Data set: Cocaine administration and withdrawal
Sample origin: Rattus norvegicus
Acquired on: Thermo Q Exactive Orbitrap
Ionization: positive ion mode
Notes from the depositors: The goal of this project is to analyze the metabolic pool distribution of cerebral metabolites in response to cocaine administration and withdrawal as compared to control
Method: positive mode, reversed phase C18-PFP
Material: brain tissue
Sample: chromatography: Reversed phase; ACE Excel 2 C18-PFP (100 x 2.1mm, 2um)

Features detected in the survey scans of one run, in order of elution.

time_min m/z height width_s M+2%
2.79 604.9 2.8e4 5 -
2.80 574.8 1.0e5 2 -
2.80 522.0 8.1e4 4 -
2.80 678.8 7.5e4 1 -
2.80 699.2 7.3e4 3 -
2.80 869.4 6.8e4 4 -
2.80 648.2 6.6e4 3 -
2.80 665.0 6.5e4 3 -
2.80 340.3 5.6e4 2 -
2.80 979.7 4.4e4 3 -
2.80 209.9 4.2e4 11 -
2.80 430.3 4.1e4 2 -
2.80 734.0 3.7e4 4 -
2.80 997.6 2.8e4 3 -
2.81 206.9 8.1e4 2 -
2.81 524.1 6.0e4 6 -
2.81 950.2 4.6e4 4 -
2.81 897.5 4.1e4 2 -
2.81 667.7 3.7e4 3 -
2.81 761.5 3.6e4 4 -
2.81 830.7 3.4e4 2 -
2.81 332.2 3.4e4 2 -
2.81 980.3 3.3e4 4 -
2.81 982.4 3.1e4 3 -
2.81 524.5 3.0e4 2 -
2.81 315.3 3.0e4 2 -
2.81 801.4 3.0e4 2 -
2.81 839.4 2.8e4 4 -
2.81 695.5 2.8e4 5 -
2.82 194.2 7.4e4 2 -
2.82 556.8 6.4e4 2 -
2.82 741.3 6.0e4 3 -
2.82 610.2 5.6e4 3 -
2.82 454.3 5.1e4 2 -
2.82 440.5 4.7e4 2 -
2.82 733.4 4.7e4 2 -
2.82 276.2 3.9e4 2 -
2.82 694.5 3.8e4 6 -
2.82 647.4 3.7e4 5 -
2.82 495.0 3.5e4 4 -
